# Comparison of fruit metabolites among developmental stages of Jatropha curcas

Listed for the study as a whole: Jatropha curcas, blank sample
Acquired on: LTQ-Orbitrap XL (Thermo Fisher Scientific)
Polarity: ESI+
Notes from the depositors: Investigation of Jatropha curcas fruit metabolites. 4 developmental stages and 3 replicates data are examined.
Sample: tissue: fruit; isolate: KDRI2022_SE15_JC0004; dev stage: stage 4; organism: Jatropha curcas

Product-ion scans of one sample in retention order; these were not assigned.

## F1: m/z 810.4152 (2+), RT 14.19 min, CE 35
666.1069	198
680.0601	765
680.8889	118
722.3474	135
723.1332	130
736.3495	999
737.0513	862
788.1060	293
793.6855	120
801.6719	205
1065.4382	142
1164.4154	309
1165.4968	159
1221.5771	121

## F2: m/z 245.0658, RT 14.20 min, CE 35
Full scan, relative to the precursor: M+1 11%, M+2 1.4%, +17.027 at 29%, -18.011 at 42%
95.0828	24
121.0597	20
138.9944	285
157.0211	90
199.0415	37
209.0236	222
226.9221	999

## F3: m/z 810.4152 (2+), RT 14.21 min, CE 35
666.1309	120
679.8394	292
680.5773	247
722.6053	124
736.5796	999
737.5729	223
788.0297	176
788.9719	47
801.7634	263
802.4955	69
1065.3905	70
1164.4125	163
1165.4756	123
1221.4875	77

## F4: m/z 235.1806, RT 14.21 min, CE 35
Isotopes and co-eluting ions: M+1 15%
86.0677	999
87.0709	555
166.0840	122

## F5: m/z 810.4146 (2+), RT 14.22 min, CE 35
666.0566	231
679.7952	458
680.6274	551
722.3762	134
723.1443	115
736.3794	999
737.0315	873
788.0629	301
793.1467	82
801.7468	209
1065.3699	116
1164.4348	297
1165.4752	222
1221.4493	93

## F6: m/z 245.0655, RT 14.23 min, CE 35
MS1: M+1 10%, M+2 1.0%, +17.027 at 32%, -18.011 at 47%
95.1284	27
120.9765	20
138.9973	281
157.1438	85
199.0228	43
209.0947	201
226.8798	999

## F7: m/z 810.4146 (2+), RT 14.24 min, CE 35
665.8937	101
666.5309	61
680.0324	493
681.1292	117
722.6589	107
736.5340	999
737.5574	244
788.0286	173
801.7816	298
802.5291	58
1065.4387	80
1164.4089	182
1165.4619	117
1221.4248	80

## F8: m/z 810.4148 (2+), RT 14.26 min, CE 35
665.8388	120
680.0456	759
680.9744	158
722.6424	168
736.3476	999
737.0566	786
787.8005	154
788.5625	161
793.0740	103
801.8388	241
1065.4271	133
1164.5090	326
1165.5493	187
1221.4446	126

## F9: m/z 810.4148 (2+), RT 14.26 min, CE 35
666.0211	118
680.0271	483
681.0672	120
722.5770	107
736.5628	999
737.5295	269
788.0970	154
793.5737	63
801.7958	277
802.5426	65
1065.4559	88
1164.4427	170
1165.4735	142
1221.5479	75

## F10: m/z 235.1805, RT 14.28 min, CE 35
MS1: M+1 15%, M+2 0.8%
86.0712	999
87.0683	515
166.0720	100

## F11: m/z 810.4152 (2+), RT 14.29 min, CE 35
665.9019	126
666.5335	126
679.8726	539
680.5421	424
722.3672	119
723.1733	151
736.3952	999
737.0530	811
788.0892	249
801.8742	163
1065.4285	136
1164.3567	289
1165.4497	168
1221.4287	122

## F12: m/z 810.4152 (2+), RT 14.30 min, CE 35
665.8112	74
666.5403	60
680.0880	500
681.0046	105
722.3602	69
723.0955	70
736.5819	999
737.5216	224
788.1031	154
801.9450	306
1065.3903	75
1164.4673	170
1165.4833	120
1221.4941	67

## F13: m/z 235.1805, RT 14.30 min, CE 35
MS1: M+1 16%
86.0645	999
87.1118	56

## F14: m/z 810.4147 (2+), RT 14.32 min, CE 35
665.8196	76
679.8052	259
680.5294	313
722.6442	144
736.6085	999
737.6089	165
787.7668	94
788.5140	125
793.1828	65
801.7435	118
1065.4084	67
1164.4338	182
1165.4976	114
1221.4419	74

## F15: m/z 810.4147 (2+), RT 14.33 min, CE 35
666.4963	144
680.0422	722
680.9810	188
723.0161	100
736.3483	925
736.9818	999
788.0828	288
793.3506	120
801.7670	437
802.4889	152
1065.4354	122
1164.4158	305
1165.4395	198
1221.4901	130

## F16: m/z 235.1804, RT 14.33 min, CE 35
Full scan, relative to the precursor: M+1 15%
86.0506	999
87.0606	55

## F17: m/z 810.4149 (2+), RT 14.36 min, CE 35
665.7652	103
666.5704	124
679.7922	415
680.5624	511
722.6411	168
736.3408	999
737.1554	956
788.1332	254
802.0217	416
1065.3855	117
1066.4454	87
1164.4624	305
1165.4553	182
1221.3983	134

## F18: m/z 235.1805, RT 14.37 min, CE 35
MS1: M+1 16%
86.0641	999
87.0386	64

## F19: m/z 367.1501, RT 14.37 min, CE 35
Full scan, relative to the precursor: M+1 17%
188.1577	309
205.0159	999
229.0927	145
230.1079	49
247.0699	321
254.1398	21
271.0486	62
276.1255	39
313.1301	38
331.1153	133
332.0891	43
349.0529	279
350.1695	122

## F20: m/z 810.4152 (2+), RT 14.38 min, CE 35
665.8907	122
666.5638	126
680.0675	768
681.1254	140
722.6194	195
736.3665	999
737.0673	754
787.8044	115
788.5194	140
801.7452	215
1065.3795	136
1164.4375	293
1165.5442	172
1221.5233	122

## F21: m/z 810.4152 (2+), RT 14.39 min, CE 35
666.0751	129
680.0369	511
681.0174	118
722.6706	144
736.5900	999
737.5576	250
788.0562	181
793.2744	56
801.7385	266
802.4798	69
1065.4243	74
1164.4902	208
1165.5198	116
1221.4202	69

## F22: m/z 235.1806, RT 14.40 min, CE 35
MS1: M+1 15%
86.0570	999

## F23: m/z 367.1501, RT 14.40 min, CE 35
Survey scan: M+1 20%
188.0746	330
205.1155	999
229.1115	113
230.1555	40
247.0806	282
254.0480	20
271.1244	58
276.0341	38
296.1978	21
313.1674	38
331.1104	110
332.0957	31
349.1032	265
350.2259	110

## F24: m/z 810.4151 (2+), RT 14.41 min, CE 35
666.0661	203
679.8156	440
680.5861	510
722.3531	127
723.1091	138
736.3369	999
737.0748	923
787.8621	143
788.7587	136
793.6279	127
801.7841	224
1164.3872	299
1165.4851	189
1221.5320	124

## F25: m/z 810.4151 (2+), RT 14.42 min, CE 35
665.9972	134
680.0159	454
681.0556	108
722.3681	62
723.0017	66
736.5859	999
737.5770	169
787.8472	76
788.4764	100
801.8451	255
1065.4408	71
1164.4529	169
1165.5198	115
1221.4333	69

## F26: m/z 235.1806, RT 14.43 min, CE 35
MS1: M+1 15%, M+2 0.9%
86.0054	999
87.0475	53

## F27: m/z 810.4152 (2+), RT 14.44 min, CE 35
666.0206	120
679.9856	459
680.9998	119
722.6046	155
736.5610	999
737.6104	160
787.8095	78
788.5530	90
801.7307	144
1065.4604	80
1164.4983	181
1165.4746	120
1221.4385	70
1222.5359	55

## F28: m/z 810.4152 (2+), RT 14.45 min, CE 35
666.1030	170
679.7506	463
680.6295	512
722.3760	125
723.0768	107
736.3751	999
737.0561	846
787.8351	129
788.6431	137
801.3817	90
802.0404	394
1065.4075	134
1164.4219	324
1165.4659	172

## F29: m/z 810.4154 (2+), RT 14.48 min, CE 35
665.8823	74
666.5143	77
680.0446	471
681.0344	91
722.8328	140
736.6008	999
737.4361	170
788.0331	155
801.7473	224
1065.4342	72
1066.4067	66
1164.4292	184
1165.4381	110
1221.4917	64

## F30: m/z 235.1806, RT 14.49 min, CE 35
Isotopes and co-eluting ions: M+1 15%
86.0314	999
87.0229	61

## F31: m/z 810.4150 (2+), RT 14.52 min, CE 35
666.5617	134
680.0712	845
681.0482	161
722.3766	111
723.1561	148
736.3674	999
737.0547	908
738.0084	113
788.1334	271
801.9721	521
1065.3802	129
1164.4393	335
1165.4661	187
1221.4814	98

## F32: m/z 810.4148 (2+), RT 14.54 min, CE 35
666.1329	227
680.0875	918
681.1102	132
722.5287	227
736.2796	904
736.9992	999
788.1088	241
802.0311	230
1065.3125	139
1164.4474	337
1165.5042	219
1166.5220	90
1221.4298	128
1222.4840	96

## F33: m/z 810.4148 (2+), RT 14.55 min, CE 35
666.0624	121
679.7410	252
680.3497	239
681.0821	133
722.5898	137
736.5514	999
737.6492	268
788.0386	178
801.8829	317
1065.4878	84
1164.4584	182
1165.4590	125
1221.4727	81
1222.4899	67

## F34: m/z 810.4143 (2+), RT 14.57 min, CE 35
666.0427	159
679.8546	540
680.5186	386
722.3626	119
723.1570	115
736.3221	999
737.0718	858
788.1069	261
793.0246	126
801.7322	166
1065.3330	119
1164.4951	301
1165.4956	177
1221.5056	114

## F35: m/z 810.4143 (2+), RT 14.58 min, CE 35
666.0032	96
679.8347	355
680.5609	217
722.5742	104
736.5704	999
737.5450	209
788.0434	150
793.5769	64
801.7802	256
802.4100	73
1065.3806	69
1164.4371	180
1165.4303	116
1221.4409	68

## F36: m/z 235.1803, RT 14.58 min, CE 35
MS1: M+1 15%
86.0346	999
87.0620	61

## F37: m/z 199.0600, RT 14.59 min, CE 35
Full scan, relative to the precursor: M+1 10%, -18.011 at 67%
74.0877	109
100.0510	52
107.0926	28
153.0764	51
157.9491	817
163.0528	21
181.0612	999

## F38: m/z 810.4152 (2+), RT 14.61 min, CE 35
665.7770	64
666.4739	79
679.7944	263
680.5101	295
722.6083	114
736.5508	999
737.5077	221
788.0201	151
801.7867	259
802.5179	72
1065.4181	87
1164.4233	214
1165.4723	116
1221.4292	62

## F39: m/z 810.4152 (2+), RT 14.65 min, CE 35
665.9897	98
680.0417	413
681.0195	109
722.5966	112
736.5950	999
737.6379	175
788.0793	160
793.1228	51
801.7983	217
802.5394	56
1065.4141	71
1164.4498	172
1165.4828	108
1221.5046	75

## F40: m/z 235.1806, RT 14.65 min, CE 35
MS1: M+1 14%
86.0558	999
87.0504	553
166.0470	97
217.9981	22

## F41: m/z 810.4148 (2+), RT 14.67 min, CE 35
666.0319	209
680.1973	885
722.6212	238
736.3267	999
737.1342	854
788.1196	261
788.9903	72
793.1736	146
801.8895	278
994.3374	89
1065.3477	153
1164.4067	290
1165.4196	171
1221.5178	139

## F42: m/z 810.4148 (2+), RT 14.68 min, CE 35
666.0911	120
680.0416	503
681.0408	123
722.6208	122
736.5939	999
737.5420	230
787.8231	108
788.6091	110
801.7437	275
802.5456	70
1065.4104	93
1164.4685	174
1165.4802	115
1221.5856	79

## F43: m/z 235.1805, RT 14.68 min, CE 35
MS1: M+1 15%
86.0716	999
87.0575	560
166.0856	96

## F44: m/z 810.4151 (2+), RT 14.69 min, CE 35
665.8259	98
666.4929	108
679.8218	425
680.5289	476
722.3751	115
723.0610	104
736.2986	849
737.0551	999
788.1337	205
793.1373	112
801.7473	152
1065.3933	124
1164.4401	300
1165.5195	175

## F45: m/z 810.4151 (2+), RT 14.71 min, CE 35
666.1878	120
680.0757	443
681.0509	107
722.6349	124
736.5992	999
737.6329	184
787.8361	98
788.4625	61
801.7861	259
802.5705	58
1065.4463	69
1164.4619	181
1165.4604	97
1221.4949	80

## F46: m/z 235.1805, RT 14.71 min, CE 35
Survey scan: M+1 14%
86.0743	999
87.0516	515
151.0822	22
166.0660	119

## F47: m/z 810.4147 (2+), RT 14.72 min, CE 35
665.8796	85
666.5637	76
680.0460	501
681.0266	87
722.6231	115
736.5384	999
737.5144	215
787.7856	92
788.6158	100
801.8970	131
1065.4371	75
1164.4572	218
1165.4844	121
1221.4227	96

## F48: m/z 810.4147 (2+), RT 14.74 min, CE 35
665.9174	66
666.5263	66
680.0862	469
680.9289	85
722.6672	132
736.6050	999
737.5224	240
788.1216	171
801.9482	309
1065.4420	79
1164.4480	185
1165.4669	110
1221.4965	72
1222.5186	60

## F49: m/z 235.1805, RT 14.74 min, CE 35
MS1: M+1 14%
86.0576	999
87.0722	492
166.0602	95

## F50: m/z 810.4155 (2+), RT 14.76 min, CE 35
665.7551	63
666.5339	92
680.0940	460
680.8968	85
722.5066	144
736.5367	999
737.4777	224
787.7623	90
788.4966	92
802.1160	109
1065.3634	86
1164.4310	222
1165.5005	109
1221.4768	92

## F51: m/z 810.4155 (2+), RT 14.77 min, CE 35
666.0526	105
679.7997	243
680.4144	215
681.1274	88
722.6013	115
736.5681	999
737.5220	235
788.0745	160
802.0233	255
1065.3970	72
1164.4261	195
1165.5142	114
1221.4421	67
1222.5302	49

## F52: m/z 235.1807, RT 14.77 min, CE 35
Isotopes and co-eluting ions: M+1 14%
86.0480	999
87.0581	63

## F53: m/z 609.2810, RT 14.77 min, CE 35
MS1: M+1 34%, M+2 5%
195.0805	154
236.1672	59
365.2327	89
366.2004	136
368.2505	68
369.2941	86
397.2382	680
398.2180	999
436.2313	80
437.1951	105
448.2513	675
449.2261	977
577.2443	55
578.2521	359

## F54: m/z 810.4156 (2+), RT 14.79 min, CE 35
666.0689	116
679.7933	293
680.5759	301
722.6251	145
736.5415	999
737.5091	217
787.7814	97
788.5653	82
801.7641	127
1065.4144	74
1164.4205	158
1165.4670	129
1221.4380	92
1222.4830	68

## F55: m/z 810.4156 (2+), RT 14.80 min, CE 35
665.8470	98
666.5237	130
680.0400	774
681.0324	195
722.5686	215
736.2967	999
737.0400	964
788.1205	332
801.3568	122
802.0253	413
1065.3887	130
1164.4451	328
1165.5295	216
1221.4846	120

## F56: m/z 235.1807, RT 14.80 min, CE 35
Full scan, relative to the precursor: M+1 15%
86.0289	999
87.0588	54

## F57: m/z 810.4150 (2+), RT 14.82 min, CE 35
666.0718	131
679.8591	296
680.6094	234
722.6415	123
736.5927	999
737.5316	137
788.1607	135
801.8263	134
1065.3939	88
1066.5117	51
1164.3970	193
1165.4822	122
1221.4501	63
1222.4692	53

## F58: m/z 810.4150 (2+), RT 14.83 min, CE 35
665.8253	131
666.5342	131
679.7781	446
680.4995	435
723.0927	110
736.3741	999
737.0712	946
788.1337	239
793.0443	116
801.9383	511
1065.4531	136
1164.4166	300
1165.5107	202
1221.4603	123

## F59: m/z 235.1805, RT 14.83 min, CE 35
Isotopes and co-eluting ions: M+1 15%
86.0664	999

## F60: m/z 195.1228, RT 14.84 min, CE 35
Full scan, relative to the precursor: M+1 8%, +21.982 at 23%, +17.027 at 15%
88.9943	963
107.0043	123
133.0312	999
138.0733	252
151.0794	228
153.0787	66
177.0273	523

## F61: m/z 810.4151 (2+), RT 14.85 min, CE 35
665.8864	128
666.5747	127
680.0075	820
680.8955	110
722.2861	113
723.0687	142
736.2924	857
737.0258	999
788.0043	264
801.9857	180
1065.4873	125
1164.4607	326
1165.5555	161
1221.4144	101

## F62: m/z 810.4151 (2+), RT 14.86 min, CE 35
666.0773	122
680.0743	456
681.0474	120
722.3655	57
722.9814	55
736.6135	999
737.6511	183
788.0603	138
801.8152	227
802.5082	54
1065.3809	72
1164.4585	167
1165.4766	102
1221.4427	68

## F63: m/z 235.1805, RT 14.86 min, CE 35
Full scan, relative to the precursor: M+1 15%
86.0180	999
87.0409	59

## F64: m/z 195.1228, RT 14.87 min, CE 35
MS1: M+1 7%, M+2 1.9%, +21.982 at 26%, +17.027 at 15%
89.0184	956
107.0871	118
133.0158	999
138.1397	366
151.0227	209
152.9529	94
177.0207	520

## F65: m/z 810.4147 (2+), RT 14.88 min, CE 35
666.0643	128
680.0628	486
681.0575	110
722.6547	131
736.6029	999
737.5165	210
787.8283	99
788.6237	91
801.8653	125
1065.4319	81
1164.4385	215
1165.5151	101
1166.4453	55
1221.4692	80

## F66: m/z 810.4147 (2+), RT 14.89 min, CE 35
666.0574	106
680.0583	427
681.0494	104
722.6226	112
736.6175	999
737.5633	157
788.0441	162
793.2441	45
801.7742	206
802.5894	75
1065.4355	74
1164.4365	174
1165.5134	110
1221.4840	72

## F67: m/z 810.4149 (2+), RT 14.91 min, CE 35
666.0508	200
680.0606	775
681.0770	172
722.5673	142
736.3887	999
737.0526	829
787.7774	140
788.5483	164
801.7059	212
1065.4275	121
1164.4600	304
1165.4879	169
1221.5212	113
1222.5339	95

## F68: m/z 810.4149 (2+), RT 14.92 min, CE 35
665.7972	87
666.5029	133
680.0875	756
681.0135	170
722.6284	173
736.3278	868
737.0211	999
787.8972	140
788.5106	138
801.9146	449
1065.4548	120
1164.4579	334
1165.5371	168
1221.4583	103

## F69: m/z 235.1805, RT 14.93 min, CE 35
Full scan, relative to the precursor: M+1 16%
86.0334	999
87.0459	65

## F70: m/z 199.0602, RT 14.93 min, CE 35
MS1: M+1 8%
74.0597	54
107.0381	103
111.0777	122
135.0974	269
153.0399	999
157.0477	239
157.9779	422
163.0889	49
181.0040	216

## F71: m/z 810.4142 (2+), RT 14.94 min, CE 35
665.7880	68
666.6284	79
679.7930	298
680.4827	279
722.6340	145
736.5479	999
737.5167	188
788.1164	175
801.7372	140
1065.3857	82
1164.4434	188
1165.4514	111
1221.4075	79
1222.5620	54

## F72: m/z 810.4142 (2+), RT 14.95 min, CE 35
665.9195	120
666.5380	122
680.0788	862
681.1129	141
722.6555	200
736.3681	999
737.0743	996
738.0349	99
788.0412	269
801.8079	407
1065.3552	127
1164.4653	302
1165.4822	197
1221.5450	123

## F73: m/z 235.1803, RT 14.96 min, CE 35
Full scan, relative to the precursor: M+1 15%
86.0390	999

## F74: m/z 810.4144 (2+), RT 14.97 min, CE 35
666.0410	119
679.7828	278
680.5207	304
722.5962	125
736.5573	999
737.5434	202
787.7548	92
788.5153	105
801.9445	132
1065.4550	77
1066.4597	58
1164.4760	202
1165.4712	133
1221.5051	73

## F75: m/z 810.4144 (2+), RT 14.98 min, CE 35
666.5402	78
680.1121	470
681.0928	119
722.6310	115
736.5866	999
737.5427	227
788.0662	140
789.0609	50
793.5970	53
801.8873	296
1065.4224	76
1164.4661	189
1165.4418	128
1221.5139	79

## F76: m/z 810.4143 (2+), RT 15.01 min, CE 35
665.8705	137
666.6905	129
679.8207	488
680.6658	518
722.5982	193
736.4043	999
737.0299	860
788.0424	261
793.5850	109
801.7436	195
1065.4084	138
1164.4583	320
1165.4680	183
1221.4318	130

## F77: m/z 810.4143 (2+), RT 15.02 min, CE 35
666.1304	234
680.0692	741
681.1221	197
722.6147	206
736.3721	999
737.0395	808
738.0511	110
787.9055	197
788.5887	109
801.8724	484
1065.4038	143
1164.3882	311
1165.4668	201
1221.4799	111

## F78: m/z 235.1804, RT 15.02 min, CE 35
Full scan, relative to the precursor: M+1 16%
86.1038	999
87.0518	538
166.1306	111

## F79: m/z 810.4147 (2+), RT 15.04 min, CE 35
666.0675	224
680.0660	884
681.0957	132
722.6426	202
736.3209	999
737.0101	967
788.0554	311
793.1885	102
801.8205	227
1065.3704	127
1066.3859	94
1164.4207	321
1165.4458	216
1221.5264	132

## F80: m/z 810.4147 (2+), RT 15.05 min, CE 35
666.0652	94
680.0735	452
681.0641	103
722.3818	63
723.0179	71
736.1581	133
736.8207	999
788.0634	139
793.1229	49
801.8932	314
1065.4294	81
1164.4406	168
1165.4949	102
1221.4415	64

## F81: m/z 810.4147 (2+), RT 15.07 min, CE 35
666.0810	130
679.8297	307
680.5510	245
722.6075	121
736.5670	999
737.5578	153
788.0983	144
801.4817	54
802.0874	81
1065.4331	83
1164.4531	170
1165.5396	109
1221.5121	66
1222.4922	50

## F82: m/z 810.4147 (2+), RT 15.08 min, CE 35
665.7626	104
666.4481	98
679.7709	414
680.4960	408
722.6009	183
736.2933	876
737.0291	999
787.7944	104
788.5817	179
801.9425	509
1065.4019	146
1164.4446	292
1165.4863	192
1221.4323	110

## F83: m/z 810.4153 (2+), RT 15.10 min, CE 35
665.8464	116
666.6288	114
680.0646	784
681.0981	167
722.6272	223
736.2976	866
737.0506	999
787.8251	139
788.4547	169
801.8219	186
1065.4125	128
1164.4771	269
1165.5195	170
1221.5114	116

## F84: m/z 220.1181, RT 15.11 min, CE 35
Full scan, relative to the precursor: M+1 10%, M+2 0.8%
72.0549	26
90.0452	431
116.0619	57
174.1157	57
184.0704	340
185.1071	36
202.1206	999
203.1215	106

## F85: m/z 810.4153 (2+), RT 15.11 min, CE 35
666.1899	165
680.2160	634
681.0676	137
722.7620	138
736.3881	323
737.0038	999
788.2316	135
788.9861	68
801.8423	280
802.4620	437
1066.5100	92
1164.4810	136
1165.4773	226
1222.4944	84

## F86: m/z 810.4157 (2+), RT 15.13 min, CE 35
665.8362	77
666.6276	74
679.7508	299
680.5434	273
722.6324	135
736.5952	999
737.5527	160
787.7505	91
788.4795	82
801.7439	145
1065.4729	82
1164.3698	175
1165.4222	103
1221.4995	79

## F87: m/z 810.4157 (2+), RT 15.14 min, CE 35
665.9921	110
679.8228	273
680.4830	334
722.8663	129
736.5402	999
737.5639	234
788.0997	184
793.1586	52
801.7845	267
802.4617	78
1065.3804	54
1164.4059	187
1165.4417	116
1221.4674	68

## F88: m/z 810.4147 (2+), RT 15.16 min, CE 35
665.9008	87
666.5048	80
680.0580	538
681.0323	123
722.3754	88
723.1663	98
736.6024	999
737.5361	203
788.2287	167
802.0339	129
1065.3727	87
1164.4041	213
1165.4814	117
1221.5129	86

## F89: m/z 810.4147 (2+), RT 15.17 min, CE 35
665.8084	108
666.5490	132
679.8226	423
680.4897	396
722.3533	131
736.2918	827
736.9980	999
738.1211	107
788.0742	226
801.9904	443
1065.4387	125
1164.4337	295
1165.4603	183
1221.4985	122

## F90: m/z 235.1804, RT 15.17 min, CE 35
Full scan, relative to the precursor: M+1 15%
86.0821	999
87.0471	517
166.0536	116

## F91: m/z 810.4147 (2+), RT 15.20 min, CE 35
665.9556	89
666.6467	63
680.0508	509
680.9203	87
722.6429	127
736.6192	999
737.6448	190
788.0538	155
793.6382	54
802.0359	250
1065.4326	84
1164.4514	171
1165.4099	126
1221.5247	62
